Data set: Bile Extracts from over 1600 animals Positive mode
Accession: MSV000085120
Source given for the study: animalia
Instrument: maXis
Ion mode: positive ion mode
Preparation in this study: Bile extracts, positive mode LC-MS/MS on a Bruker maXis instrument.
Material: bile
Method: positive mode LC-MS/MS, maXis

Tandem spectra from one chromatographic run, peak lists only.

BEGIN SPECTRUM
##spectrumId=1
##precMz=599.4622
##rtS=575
135.0106 -> 9
186.8848 -> 6
192.9062 -> 7
200.9495 -> 20
226.9507 -> 9
270.9672 -> 9
272.1658 -> 6
311.2868 -> 8
312.1587 -> 6
599.4671 -> 100
END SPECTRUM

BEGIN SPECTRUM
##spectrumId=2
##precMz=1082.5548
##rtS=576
808.5993 -> 8
810.4456 -> 10
810.6006 -> 100
811.4987 -> 6
811.6074 -> 46
812.5703 -> 8
812.6239 -> 13
878.5715 -> 18
879.5789 -> 9
946.5833 -> 7
END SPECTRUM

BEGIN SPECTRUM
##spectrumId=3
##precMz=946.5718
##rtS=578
146.9821 -> 68
605.5529 -> 9
606.5564 -> 7
627.5302 -> 38
628.5316 -> 11
751.5263 -> 42
752.5369 -> 20
810.5961 -> 100
811.6008 -> 53
812.6083 -> 17
END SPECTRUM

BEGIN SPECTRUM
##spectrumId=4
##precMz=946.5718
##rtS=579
146.9812 -> 58
605.5500 -> 14
606.5520 -> 6
627.5338 -> 39
628.5421 -> 14
751.5258 -> 44
752.5257 -> 25
810.5974 -> 100
811.6014 -> 57
812.6107 -> 14
END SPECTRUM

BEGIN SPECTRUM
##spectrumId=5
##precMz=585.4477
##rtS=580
135.0047 -> 15
158.9611 -> 6
176.0725 -> 6
200.9479 -> 8
244.9823 -> 8
283.2286 -> 6
421.2266 -> 6
512.3439 -> 6
529.3870 -> 12
585.4442 -> 100
END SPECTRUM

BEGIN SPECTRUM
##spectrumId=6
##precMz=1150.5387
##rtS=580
627.5485 -> 9
751.4763 -> 11
751.5234 -> 20
810.4057 -> 11
810.4958 -> 20
810.5930 -> 100
811.4880 -> 10
811.6032 -> 64
812.6125 -> 14
878.5875 -> 18
END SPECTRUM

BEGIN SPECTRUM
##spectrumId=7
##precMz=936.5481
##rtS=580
146.9832 -> 100
226.9457 -> 18
605.5548 -> 24
627.5283 -> 56
751.5263 -> 49
752.5134 -> 16
796.5807 -> 14
810.5900 -> 88
811.5909 -> 55
812.5795 -> 14
END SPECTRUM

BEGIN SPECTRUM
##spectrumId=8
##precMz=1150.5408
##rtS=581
808.5724 -> 7
810.4602 -> 8
810.4982 -> 11
810.6022 -> 100
811.5939 -> 62
812.5751 -> 13
812.6153 -> 11
878.5766 -> 39
879.6063 -> 15
880.5839 -> 8
END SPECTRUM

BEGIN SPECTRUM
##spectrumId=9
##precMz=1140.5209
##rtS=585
146.9834 -> 22
627.5029 -> 10
751.5182 -> 22
752.5375 -> 11
796.5935 -> 8
808.5853 -> 11
810.5937 -> 100
811.6016 -> 65
812.5865 -> 11
879.5677 -> 8
END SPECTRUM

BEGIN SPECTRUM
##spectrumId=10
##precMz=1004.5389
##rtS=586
146.9794 -> 27
627.5123 -> 12
751.5065 -> 27
752.5213 -> 13
796.5264 -> 7
810.4925 -> 8
810.5984 -> 100
811.5457 -> 17
811.6051 -> 30
812.6266 -> 10
END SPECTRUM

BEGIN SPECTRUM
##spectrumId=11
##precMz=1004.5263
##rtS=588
146.9818 -> 39
226.9501 -> 14
627.5267 -> 28
751.5030 -> 38
751.5454 -> 26
752.5428 -> 14
810.5951 -> 100
811.5574 -> 26
811.6140 -> 44
812.6038 -> 14
END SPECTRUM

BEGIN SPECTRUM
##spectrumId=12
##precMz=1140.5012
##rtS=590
226.9612 -> 9
270.9831 -> 9
627.5316 -> 9
751.5190 -> 14
808.5714 -> 9
810.4872 -> 14
810.5991 -> 100
811.5993 -> 43
812.6072 -> 18
878.5863 -> 12
END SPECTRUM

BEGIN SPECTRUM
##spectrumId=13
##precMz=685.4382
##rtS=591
226.9516 -> 1
685.4363 -> 100
END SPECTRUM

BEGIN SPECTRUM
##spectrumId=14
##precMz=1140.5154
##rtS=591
146.9799 -> 14
216.9248 -> 7
627.4919 -> 8
627.5373 -> 10
751.5164 -> 19
796.5898 -> 8
810.6007 -> 100
811.6064 -> 40
812.6166 -> 14
813.6102 -> 6
END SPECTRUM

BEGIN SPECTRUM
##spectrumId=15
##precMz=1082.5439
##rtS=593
146.9820 -> 5
421.2298 -> 100
422.2320 -> 17
751.5349 -> 5
810.5959 -> 28
811.5989 -> 12
END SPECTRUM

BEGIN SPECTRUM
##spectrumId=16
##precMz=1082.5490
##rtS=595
421.2299 -> 100
422.2340 -> 19
627.5179 -> 5
751.5192 -> 8
752.5266 -> 5
810.5933 -> 44
811.5044 -> 5
811.6052 -> 21
812.5964 -> 5
END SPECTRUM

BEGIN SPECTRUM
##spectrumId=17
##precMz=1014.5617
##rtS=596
146.9823 -> 27
605.5474 -> 7
627.5378 -> 12
628.5415 -> 7
751.5238 -> 16
752.5228 -> 12
810.5933 -> 100
811.6055 -> 37
812.5992 -> 12
878.5808 -> 6
END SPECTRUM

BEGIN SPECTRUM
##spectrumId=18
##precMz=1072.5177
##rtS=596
146.9757 -> 15
226.9525 -> 11
627.5344 -> 28
751.4958 -> 16
751.5328 -> 16
808.6000 -> 15
810.4689 -> 14
810.5974 -> 100
811.5978 -> 61
868.5510 -> 17
END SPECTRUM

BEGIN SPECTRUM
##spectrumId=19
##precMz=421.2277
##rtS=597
141.0909 -> 5
146.9811 -> 75
158.9644 -> 10
203.0437 -> 20
221.0525 -> 85
222.0578 -> 12
321.1428 -> 88
322.1191 -> 9
322.1479 -> 9
421.2256 -> 100
END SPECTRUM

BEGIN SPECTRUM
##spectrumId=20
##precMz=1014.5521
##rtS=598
146.9818 -> 32
627.5331 -> 16
628.5269 -> 8
751.5153 -> 29
752.5266 -> 9
808.5831 -> 10
810.4085 -> 8
810.5949 -> 100
811.5985 -> 48
812.5953 -> 16
END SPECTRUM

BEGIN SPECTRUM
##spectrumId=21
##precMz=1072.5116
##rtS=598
146.9809 -> 16
226.9524 -> 11
627.5273 -> 17
628.5284 -> 18
751.4935 -> 15
751.5361 -> 17
752.5153 -> 13
810.5915 -> 100
811.5875 -> 41
812.5817 -> 22
END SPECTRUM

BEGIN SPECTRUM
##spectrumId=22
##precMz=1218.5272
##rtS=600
751.5177 -> 15
752.5275 -> 8
808.6008 -> 8
810.4479 -> 9
810.5944 -> 100
811.5259 -> 11
811.6013 -> 49
812.6055 -> 12
878.5782 -> 11
879.5471 -> 9
END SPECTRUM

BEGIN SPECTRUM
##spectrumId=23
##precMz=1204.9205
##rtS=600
226.9485 -> 12
751.4886 -> 10
793.5610 -> 7
808.5848 -> 15
810.5853 -> 100
811.5372 -> 25
811.5993 -> 45
812.5984 -> 15
868.5497 -> 7
878.5712 -> 21
END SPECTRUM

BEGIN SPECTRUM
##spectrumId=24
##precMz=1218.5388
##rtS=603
146.9742 -> 7
751.4238 -> 5
751.5212 -> 10
810.3715 -> 5
810.5971 -> 100
811.4535 -> 6
811.6017 -> 47
812.6104 -> 12
878.5955 -> 16
947.5565 -> 5
END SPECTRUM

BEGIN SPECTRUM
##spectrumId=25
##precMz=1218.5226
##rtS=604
751.5240 -> 15
752.5218 -> 6
808.5886 -> 6
810.6022 -> 100
811.4723 -> 8
811.6094 -> 37
812.6011 -> 23
878.5844 -> 18
879.5650 -> 8
879.6016 -> 9
END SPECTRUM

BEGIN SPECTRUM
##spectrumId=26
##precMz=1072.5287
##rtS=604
146.9862 -> 12
226.9522 -> 10
627.5355 -> 14
751.5323 -> 18
752.4962 -> 9
797.6203 -> 10
810.5988 -> 100
811.6102 -> 46
812.5529 -> 10
812.6172 -> 13
END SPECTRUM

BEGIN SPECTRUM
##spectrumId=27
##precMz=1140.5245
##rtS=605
146.9850 -> 12
354.9004 -> 9
751.5237 -> 14
796.5819 -> 9
810.4315 -> 9
810.5950 -> 100
811.5994 -> 28
812.5985 -> 13
868.5638 -> 8
878.5890 -> 11
END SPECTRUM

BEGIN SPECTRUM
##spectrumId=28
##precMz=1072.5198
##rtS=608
146.9873 -> 18
430.9150 -> 8
751.5292 -> 28
752.5486 -> 16
796.5532 -> 8
808.5865 -> 9
810.5187 -> 20
810.5983 -> 100
811.5870 -> 30
812.6289 -> 10
END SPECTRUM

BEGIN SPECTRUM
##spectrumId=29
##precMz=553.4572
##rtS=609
135.0072 -> 7
183.0671 -> 25
216.9282 -> 9
226.9509 -> 13
273.2719 -> 6
483.0301 -> 5
551.6187 -> 7
553.4581 -> 100
END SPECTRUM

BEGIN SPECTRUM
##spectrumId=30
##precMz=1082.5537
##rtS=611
553.4601 -> 27
554.4609 -> 17
751.5262 -> 9
808.5886 -> 9
810.4799 -> 9
810.6014 -> 100
811.5963 -> 49
812.6047 -> 12
878.5689 -> 17
879.5941 -> 12
END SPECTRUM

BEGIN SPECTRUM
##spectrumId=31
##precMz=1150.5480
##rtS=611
809.6005 -> 11
810.6066 -> 100
811.5991 -> 77
812.5875 -> 26
878.5919 -> 46
879.5258 -> 9
879.5839 -> 26
880.5689 -> 10
946.5767 -> 11
1014.5765 -> 9
END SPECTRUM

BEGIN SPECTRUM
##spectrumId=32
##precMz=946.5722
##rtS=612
146.9818 -> 65
605.5391 -> 10
627.5302 -> 39
628.5372 -> 11
751.5285 -> 40
752.5171 -> 16
810.4500 -> 7
810.5984 -> 100
811.6035 -> 55
812.6059 -> 12
END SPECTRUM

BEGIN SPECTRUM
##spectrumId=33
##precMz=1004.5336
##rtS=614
146.9837 -> 38
226.9514 -> 21
270.9794 -> 14
605.5397 -> 15
627.5246 -> 21
751.5192 -> 20
752.5242 -> 15
810.5941 -> 100
811.6093 -> 40
812.6127 -> 27
END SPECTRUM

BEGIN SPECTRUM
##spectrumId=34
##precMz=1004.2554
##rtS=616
226.9567 -> 17
752.5244 -> 13
796.5930 -> 14
810.5956 -> 100
811.5952 -> 33
812.6204 -> 14
868.5689 -> 22
878.5963 -> 13
879.5687 -> 14
1004.2643 -> 35
END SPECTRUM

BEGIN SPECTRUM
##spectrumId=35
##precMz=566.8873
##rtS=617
158.9642 -> 56
226.9523 -> 100
227.9357 -> 4
336.9523 -> 4
END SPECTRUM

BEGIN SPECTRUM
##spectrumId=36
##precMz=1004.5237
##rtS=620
146.9798 -> 23
218.9191 -> 13
226.9496 -> 27
627.5303 -> 26
751.5355 -> 24
752.5165 -> 14
810.5394 -> 43
810.5986 -> 100
811.6006 -> 67
812.6014 -> 16
END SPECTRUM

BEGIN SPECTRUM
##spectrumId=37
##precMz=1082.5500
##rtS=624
146.9828 -> 18
627.5318 -> 16
751.5270 -> 22
752.5233 -> 10
808.5983 -> 7
810.5978 -> 100
811.6039 -> 59
812.5776 -> 12
812.6181 -> 14
878.5963 -> 10
END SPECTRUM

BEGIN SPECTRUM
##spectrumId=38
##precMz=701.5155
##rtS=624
133.0967 -> 8
149.1309 -> 9
158.9629 -> 26
184.0736 -> 12
209.0971 -> 11
226.9522 -> 100
293.2462 -> 17
419.2607 -> 29
421.2632 -> 10
701.5079 -> 26
END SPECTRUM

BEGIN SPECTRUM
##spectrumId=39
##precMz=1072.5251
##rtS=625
146.9818 -> 27
226.9498 -> 15
751.4567 -> 11
751.5380 -> 26
752.5421 -> 8
809.5858 -> 13
810.4418 -> 17
810.6024 -> 100
811.5908 -> 42
812.6044 -> 11
END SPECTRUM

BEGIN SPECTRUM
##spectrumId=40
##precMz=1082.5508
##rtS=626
146.9830 -> 15
627.5389 -> 8
751.5209 -> 20
752.5218 -> 8
810.4836 -> 8
810.6005 -> 100
811.5280 -> 11
811.6011 -> 42
812.6033 -> 16
878.5941 -> 8
END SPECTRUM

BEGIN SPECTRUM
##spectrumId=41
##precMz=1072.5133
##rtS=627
146.9848 -> 12
158.9676 -> 9
598.8616 -> 8
627.5480 -> 13
751.5331 -> 20
752.4265 -> 8
810.6003 -> 100
811.6051 -> 43
812.5083 -> 8
812.6307 -> 8
END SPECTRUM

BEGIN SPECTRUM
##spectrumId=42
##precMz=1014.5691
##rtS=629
751.5328 -> 6
808.5860 -> 7
810.4410 -> 4
810.5999 -> 100
811.4866 -> 6
811.6053 -> 44
812.6014 -> 11
878.5901 -> 19
879.5952 -> 11
END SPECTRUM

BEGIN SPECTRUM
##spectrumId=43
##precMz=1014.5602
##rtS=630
146.9803 -> 21
627.5271 -> 15
628.5328 -> 10
751.5195 -> 25
752.5244 -> 13
810.4893 -> 10
810.5966 -> 100
811.5939 -> 44
812.6262 -> 10
878.5903 -> 10
END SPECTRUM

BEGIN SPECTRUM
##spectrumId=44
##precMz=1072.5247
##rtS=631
146.9776 -> 20
226.9491 -> 23
627.5335 -> 22
628.5264 -> 17
751.5264 -> 22
752.5302 -> 13
796.5746 -> 14
810.5944 -> 100
811.5925 -> 38
812.5923 -> 17
END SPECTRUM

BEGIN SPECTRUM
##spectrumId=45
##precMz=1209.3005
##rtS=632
146.9851 -> 13
226.9537 -> 13
751.5101 -> 15
810.5970 -> 100
811.6028 -> 58
812.6008 -> 20
878.5208 -> 14
878.5986 -> 12
1207.2850 -> 33
1209.3073 -> 40
END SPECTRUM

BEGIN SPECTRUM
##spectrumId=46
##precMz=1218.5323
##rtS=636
751.5571 -> 16
810.4910 -> 21
810.5981 -> 100
811.5395 -> 27
811.5938 -> 43
812.5909 -> 16
812.6262 -> 13
878.5476 -> 14
878.5903 -> 18
879.5878 -> 16
END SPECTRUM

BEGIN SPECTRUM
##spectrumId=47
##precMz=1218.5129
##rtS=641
226.9364 -> 7
751.5139 -> 12
810.4070 -> 7
810.5897 -> 100
811.5239 -> 12
811.5917 -> 42
812.6160 -> 16
878.5587 -> 16
879.5800 -> 14
880.5539 -> 7
END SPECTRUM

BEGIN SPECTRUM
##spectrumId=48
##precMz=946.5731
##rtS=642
146.9818 -> 59
605.5495 -> 10
627.5327 -> 25
628.5359 -> 14
751.5213 -> 43
752.5199 -> 20
810.5997 -> 100
811.5071 -> 11
811.5978 -> 43
812.6043 -> 16
END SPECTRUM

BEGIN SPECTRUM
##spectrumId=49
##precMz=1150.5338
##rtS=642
226.9505 -> 8
627.5284 -> 6
751.5220 -> 17
752.5319 -> 6
810.5978 -> 100
811.5701 -> 31
811.6091 -> 40
812.6086 -> 12
878.5793 -> 19
879.5659 -> 7
END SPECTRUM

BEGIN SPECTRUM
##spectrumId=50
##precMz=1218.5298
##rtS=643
146.9783 -> 9
226.9314 -> 11
751.4976 -> 10
782.5512 -> 9
810.4688 -> 16
810.6004 -> 100
811.4849 -> 14
811.5901 -> 47
812.6064 -> 10
878.5768 -> 19
END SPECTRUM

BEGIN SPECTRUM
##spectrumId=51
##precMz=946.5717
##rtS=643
146.9821 -> 56
605.5417 -> 13
627.5331 -> 48
628.5380 -> 15
751.5178 -> 44
752.5261 -> 23
753.5437 -> 6
810.5927 -> 100
811.5991 -> 49
812.6012 -> 10
END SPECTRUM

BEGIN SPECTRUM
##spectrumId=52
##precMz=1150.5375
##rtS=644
146.9829 -> 8
226.9479 -> 7
751.5166 -> 15
810.4583 -> 7
810.5972 -> 100
811.6002 -> 45
812.5595 -> 7
812.6044 -> 8
878.5778 -> 12
879.5557 -> 8
END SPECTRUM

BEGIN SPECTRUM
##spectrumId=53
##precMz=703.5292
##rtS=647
158.9627 -> 30
165.1291 -> 9
226.9498 -> 100
245.2290 -> 28
263.2381 -> 23
349.2516 -> 9
381.2779 -> 13
421.2744 -> 38
422.2519 -> 10
703.5330 -> 36
END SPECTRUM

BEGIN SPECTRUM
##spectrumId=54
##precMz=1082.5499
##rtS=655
146.9784 -> 11
226.9493 -> 11
627.5353 -> 11
751.5276 -> 26
752.5309 -> 13
810.4752 -> 14
810.5954 -> 100
811.6027 -> 43
812.5986 -> 10
878.5892 -> 10
END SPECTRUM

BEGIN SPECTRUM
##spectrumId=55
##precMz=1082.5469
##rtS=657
146.9796 -> 10
226.9557 -> 7
605.5455 -> 6
751.5234 -> 21
752.5234 -> 9
808.5639 -> 6
810.5958 -> 100
811.5961 -> 49
812.5639 -> 8
812.6105 -> 12
END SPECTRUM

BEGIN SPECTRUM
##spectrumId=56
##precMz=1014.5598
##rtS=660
146.9810 -> 25
226.9512 -> 7
627.5319 -> 17
628.5408 -> 7
751.5246 -> 36
752.5240 -> 19
810.5981 -> 100
811.4647 -> 6
811.5986 -> 41
812.6029 -> 13
END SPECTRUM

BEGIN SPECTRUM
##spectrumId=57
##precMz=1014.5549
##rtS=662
146.9807 -> 25
605.5488 -> 7
627.5378 -> 17
628.5198 -> 6
751.5209 -> 24
752.5223 -> 13
810.5965 -> 100
811.6007 -> 53
812.6005 -> 16
878.5901 -> 7
END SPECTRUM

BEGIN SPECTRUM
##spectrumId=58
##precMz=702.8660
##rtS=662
158.9651 -> 21
184.0723 -> 8
226.8831 -> 7
226.9517 -> 100
294.9273 -> 5
362.9372 -> 12
419.2448 -> 6
END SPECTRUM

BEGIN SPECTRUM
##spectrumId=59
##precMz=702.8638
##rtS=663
158.9634 -> 40
226.9515 -> 100
227.9598 -> 11
294.9444 -> 4
362.9061 -> 9
419.2335 -> 4
419.2598 -> 5
430.9053 -> 5
END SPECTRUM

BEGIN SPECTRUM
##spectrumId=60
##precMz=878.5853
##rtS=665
146.9810 -> 57
605.5499 -> 18
606.5529 -> 6
627.5279 -> 37
628.5297 -> 16
751.5234 -> 41
752.5246 -> 17
810.5980 -> 100
811.5980 -> 45
812.6041 -> 11
END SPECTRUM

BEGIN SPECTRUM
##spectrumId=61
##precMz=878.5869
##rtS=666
146.9813 -> 79
605.5464 -> 18
606.5464 -> 9
627.5298 -> 42
628.5398 -> 18
751.5261 -> 54
752.5266 -> 18
810.5991 -> 100
811.6058 -> 51
812.6078 -> 12
END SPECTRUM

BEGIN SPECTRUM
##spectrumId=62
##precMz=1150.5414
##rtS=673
146.9846 -> 7
226.9532 -> 9
751.5057 -> 10
808.5764 -> 8
810.4205 -> 12
810.5918 -> 100
811.5962 -> 54
812.5879 -> 15
878.5790 -> 20
879.5781 -> 9
END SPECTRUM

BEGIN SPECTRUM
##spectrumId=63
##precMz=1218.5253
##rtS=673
226.9484 -> 20
627.5271 -> 11
751.5173 -> 14
810.4128 -> 12
810.5945 -> 100
811.6013 -> 58
812.6058 -> 19
878.5767 -> 24
879.5617 -> 13
946.5460 -> 8
END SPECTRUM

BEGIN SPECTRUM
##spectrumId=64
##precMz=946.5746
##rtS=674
146.9823 -> 67
605.5169 -> 14
605.5460 -> 16
627.5336 -> 37
628.5321 -> 13
751.5236 -> 36
752.5289 -> 19
810.5940 -> 100
811.6022 -> 45
812.6050 -> 11
END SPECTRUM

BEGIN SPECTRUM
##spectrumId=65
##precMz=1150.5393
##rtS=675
146.9828 -> 5
226.9541 -> 6
474.9373 -> 5
751.5236 -> 10
808.5851 -> 5
810.4119 -> 6
810.5952 -> 100
811.5931 -> 42
812.6067 -> 11
878.5507 -> 8
END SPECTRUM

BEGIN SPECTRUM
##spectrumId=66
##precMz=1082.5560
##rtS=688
146.9816 -> 10
226.9414 -> 8
627.5260 -> 10
751.5314 -> 17
752.5275 -> 9
810.5983 -> 100
811.5970 -> 45
812.5797 -> 8
812.6193 -> 16
878.5988 -> 8
END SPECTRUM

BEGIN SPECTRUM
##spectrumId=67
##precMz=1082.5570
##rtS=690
146.9795 -> 12
226.9490 -> 13
627.5210 -> 8
751.5248 -> 24
752.5206 -> 12
810.6015 -> 100
811.4947 -> 9
811.5972 -> 42
812.6076 -> 17
878.5790 -> 10
END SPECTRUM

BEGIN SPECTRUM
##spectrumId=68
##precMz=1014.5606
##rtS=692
146.9812 -> 22
226.9523 -> 12
627.5323 -> 14
751.5305 -> 17
752.5262 -> 12
810.5927 -> 100
811.5060 -> 7
811.5969 -> 46
812.5994 -> 11
878.5841 -> 8
END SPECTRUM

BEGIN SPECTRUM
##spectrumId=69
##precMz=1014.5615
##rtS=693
146.9826 -> 20
226.9506 -> 6
627.5292 -> 12
628.5148 -> 6
628.5490 -> 6
751.5225 -> 27
752.5335 -> 14
810.5945 -> 100
811.6033 -> 41
812.5926 -> 12
END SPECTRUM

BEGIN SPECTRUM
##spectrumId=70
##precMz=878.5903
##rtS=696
146.9818 -> 79
605.5493 -> 20
606.5530 -> 10
627.5338 -> 44
628.5388 -> 17
751.5212 -> 40
752.5276 -> 23
810.6031 -> 100
811.6039 -> 49
812.6138 -> 11
END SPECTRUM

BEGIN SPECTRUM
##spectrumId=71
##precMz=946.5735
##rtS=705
146.9822 -> 65
164.9908 -> 10
605.5479 -> 12
627.5235 -> 43
628.5295 -> 19
751.5267 -> 52
752.5188 -> 21
810.5933 -> 100
811.5988 -> 44
812.6172 -> 11
END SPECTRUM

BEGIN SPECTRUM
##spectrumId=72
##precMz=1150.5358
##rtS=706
146.9871 -> 10
294.9416 -> 10
751.5330 -> 10
752.5229 -> 9
808.5656 -> 9
810.5962 -> 100
811.5981 -> 49
812.6138 -> 10
878.5410 -> 9
878.5927 -> 20
END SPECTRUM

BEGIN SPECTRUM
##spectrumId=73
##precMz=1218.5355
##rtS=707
627.5325 -> 7
751.5123 -> 7
751.5446 -> 8
810.4587 -> 13
810.5946 -> 100
811.5975 -> 55
812.5960 -> 18
878.5628 -> 12
878.6193 -> 9
879.5753 -> 12
END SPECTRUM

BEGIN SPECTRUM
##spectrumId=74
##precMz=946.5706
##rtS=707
146.9819 -> 78
605.5432 -> 17
606.5475 -> 11
627.5297 -> 43
628.5287 -> 13
751.5229 -> 53
752.5206 -> 20
810.5978 -> 100
811.5974 -> 52
812.6116 -> 14
END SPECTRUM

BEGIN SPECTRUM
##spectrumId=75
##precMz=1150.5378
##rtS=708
226.9526 -> 8
751.5230 -> 15
752.5282 -> 8
753.5307 -> 6
808.5742 -> 8
810.6005 -> 100
811.5950 -> 39
812.6091 -> 21
878.5905 -> 13
879.5840 -> 7
END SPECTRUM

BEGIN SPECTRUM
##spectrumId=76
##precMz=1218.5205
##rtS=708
474.9346 -> 10
751.5344 -> 9
808.5755 -> 18
810.4583 -> 7
810.6033 -> 100
811.4496 -> 9
811.6041 -> 59
878.5754 -> 26
879.5894 -> 17
946.5000 -> 8
END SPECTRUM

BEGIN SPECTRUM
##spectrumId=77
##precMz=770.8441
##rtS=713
146.9806 -> 6
158.9333 -> 4
158.9664 -> 16
184.0733 -> 16
226.9495 -> 100
294.9460 -> 6
362.9190 -> 13
363.9252 -> 6
430.9229 -> 5
709.5380 -> 5
END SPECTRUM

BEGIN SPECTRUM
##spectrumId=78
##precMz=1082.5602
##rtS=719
146.9795 -> 11
627.5306 -> 9
751.5187 -> 14
808.5620 -> 7
810.4697 -> 8
810.6021 -> 100
811.6018 -> 49
812.6083 -> 13
878.5872 -> 11
879.5992 -> 5
END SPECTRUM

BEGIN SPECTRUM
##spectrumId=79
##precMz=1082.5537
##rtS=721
226.9550 -> 8
751.5314 -> 8
808.5847 -> 9
810.4387 -> 6
810.5965 -> 100
811.5992 -> 41
812.6032 -> 12
878.5788 -> 18
879.5892 -> 9
947.5715 -> 6
END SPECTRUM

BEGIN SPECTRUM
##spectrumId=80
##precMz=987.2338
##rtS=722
146.9829 -> 9
226.9476 -> 22
270.9796 -> 8
430.9143 -> 7
782.5682 -> 9
784.5771 -> 17
785.5930 -> 10
810.6218 -> 10
985.2361 -> 100
987.2375 -> 99
END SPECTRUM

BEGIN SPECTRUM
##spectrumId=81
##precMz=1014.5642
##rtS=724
146.9790 -> 25
627.5309 -> 15
628.5450 -> 9
751.5226 -> 33
752.5296 -> 16
810.4631 -> 9
810.5960 -> 100
811.5994 -> 55
812.5920 -> 16
878.5889 -> 12
END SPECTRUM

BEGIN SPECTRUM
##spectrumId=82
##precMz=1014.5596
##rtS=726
146.9808 -> 19
627.5334 -> 17
628.5400 -> 7
751.5235 -> 26
752.5324 -> 13
810.5937 -> 100
811.6018 -> 54
812.5815 -> 10
812.6152 -> 12
878.6061 -> 7
END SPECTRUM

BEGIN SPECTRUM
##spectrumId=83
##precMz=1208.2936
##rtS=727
146.9854 -> 11
627.5385 -> 11
751.5173 -> 20
752.5198 -> 9
810.4744 -> 10
810.6005 -> 100
811.6030 -> 47
812.6055 -> 18
878.5881 -> 8
1208.3029 -> 37
END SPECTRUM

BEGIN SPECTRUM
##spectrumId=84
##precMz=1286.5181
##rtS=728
146.9825 -> 11
751.5355 -> 18
810.6102 -> 100
811.5090 -> 10
811.6068 -> 48
812.5854 -> 17
878.5797 -> 18
879.5359 -> 10
879.5786 -> 17
880.5949 -> 11
END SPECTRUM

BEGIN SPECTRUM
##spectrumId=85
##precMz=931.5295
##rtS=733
146.9811 -> 8
158.9652 -> 7
226.9526 -> 39
286.9896 -> 100
287.9936 -> 8
304.9966 -> 9
472.8933 -> 6
810.5580 -> 7
810.6112 -> 7
931.5308 -> 37
END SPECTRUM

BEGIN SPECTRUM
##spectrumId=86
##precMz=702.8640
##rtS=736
158.9632 -> 22
184.0740 -> 5
226.9510 -> 100
362.9252 -> 12
430.9158 -> 4
END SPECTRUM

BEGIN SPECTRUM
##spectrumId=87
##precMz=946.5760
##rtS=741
146.9824 -> 96
226.9526 -> 41
605.5536 -> 24
627.5414 -> 33
628.5238 -> 22
751.5311 -> 37
810.5250 -> 25
810.5972 -> 100
811.5576 -> 38
811.6117 -> 45
END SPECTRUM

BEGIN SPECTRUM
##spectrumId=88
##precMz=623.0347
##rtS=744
331.9523 -> 20
393.9728 -> 30
413.9739 -> 14
455.9880 -> 27
475.9884 -> 39
477.9867 -> 48
540.0041 -> 85
541.0060 -> 17
558.0149 -> 38
623.0344 -> 100
END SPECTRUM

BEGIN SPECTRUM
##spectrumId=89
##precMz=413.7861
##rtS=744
124.9987 -> 13
163.0125 -> 13
321.2161 -> 16
337.2107 -> 10
339.2170 -> 100
340.2284 -> 25
341.2326 -> 9
357.2283 -> 39
358.2321 -> 11
359.2446 -> 13
END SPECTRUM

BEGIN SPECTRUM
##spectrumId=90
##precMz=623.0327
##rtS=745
331.9510 -> 22
393.9702 -> 25
413.9726 -> 19
415.9793 -> 15
455.9798 -> 21
475.9923 -> 28
477.9876 -> 37
540.0054 -> 100
558.0154 -> 35
623.0329 -> 87
END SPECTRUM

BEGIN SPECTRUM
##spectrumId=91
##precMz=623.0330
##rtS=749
331.9555 -> 11
393.9717 -> 26
413.9773 -> 15
415.9642 -> 13
455.9887 -> 18
475.9952 -> 26
477.9909 -> 36
540.0074 -> 100
558.0164 -> 31
623.0307 -> 89
END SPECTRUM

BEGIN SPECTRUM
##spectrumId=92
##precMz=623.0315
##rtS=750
393.9666 -> 24
413.9771 -> 16
415.9678 -> 16
455.9892 -> 30
475.9926 -> 21
477.9891 -> 43
540.0062 -> 100
541.0012 -> 15
558.0136 -> 25
623.0323 -> 92
END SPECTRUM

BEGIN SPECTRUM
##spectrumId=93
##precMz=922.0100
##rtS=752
159.0762 -> 4
301.0929 -> 5
301.1414 -> 22
302.1441 -> 12
408.8573 -> 4
520.7526 -> 5
605.5867 -> 4
617.3431 -> 5
676.8344 -> 4
922.0145 -> 100
END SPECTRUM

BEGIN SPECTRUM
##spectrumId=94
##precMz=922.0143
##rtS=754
168.9454 -> 4
184.0694 -> 4
250.9086 -> 5
297.0164 -> 4
301.1397 -> 36
302.1361 -> 5
622.0065 -> 5
622.0338 -> 6
789.9942 -> 4
922.0115 -> 100
END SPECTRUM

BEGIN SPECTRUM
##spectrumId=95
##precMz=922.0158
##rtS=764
301.0924 -> 3
301.1396 -> 13
303.1377 -> 2
304.2340 -> 2
359.8700 -> 2
522.4227 -> 2
642.8684 -> 2
643.9846 -> 2
677.9634 -> 2
922.0175 -> 100
END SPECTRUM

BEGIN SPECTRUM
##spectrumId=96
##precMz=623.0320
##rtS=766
331.9532 -> 14
351.9575 -> 14
393.9694 -> 24
413.9763 -> 18
455.9867 -> 22
475.9951 -> 26
477.9891 -> 39
540.0058 -> 100
558.0166 -> 40
623.0330 -> 90
END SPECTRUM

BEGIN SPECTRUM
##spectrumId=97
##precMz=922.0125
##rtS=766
301.1458 -> 14
302.1414 -> 4
303.1587 -> 2
422.3195 -> 2
477.9264 -> 2
635.2757 -> 2
644.0164 -> 3
677.9981 -> 4
789.9789 -> 3
922.0106 -> 100
END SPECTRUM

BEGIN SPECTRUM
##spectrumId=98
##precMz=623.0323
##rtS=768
331.9515 -> 15
393.9712 -> 25
413.9761 -> 16
415.9711 -> 16
455.9893 -> 21
475.9949 -> 22
477.9900 -> 42
540.0071 -> 100
558.0189 -> 31
623.0325 -> 83
END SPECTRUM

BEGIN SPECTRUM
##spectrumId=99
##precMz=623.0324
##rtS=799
331.9524 -> 13
393.9684 -> 21
413.9766 -> 17
415.9704 -> 14
455.9878 -> 23
475.9944 -> 22
477.9890 -> 38
540.0056 -> 100
558.0167 -> 35
623.0306 -> 82
END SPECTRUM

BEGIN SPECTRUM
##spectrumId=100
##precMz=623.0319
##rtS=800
393.9701 -> 24
413.9789 -> 14
415.9733 -> 18
455.9879 -> 20
475.9926 -> 26
477.9879 -> 40
540.0048 -> 100
541.0087 -> 13
558.0180 -> 31
623.0328 -> 95
END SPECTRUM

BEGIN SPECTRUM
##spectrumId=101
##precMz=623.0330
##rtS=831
393.9688 -> 23
413.9751 -> 11
415.9721 -> 16
455.9834 -> 19
475.9919 -> 22
477.9892 -> 37
540.0059 -> 100
541.0096 -> 12
558.0171 -> 33
623.0333 -> 90
END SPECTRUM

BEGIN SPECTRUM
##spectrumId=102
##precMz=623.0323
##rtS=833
331.9521 -> 13
393.9703 -> 26
413.9760 -> 13
455.9878 -> 22
475.9944 -> 22
477.9877 -> 40
540.0063 -> 100
541.0089 -> 13
558.0162 -> 41
623.0315 -> 86
END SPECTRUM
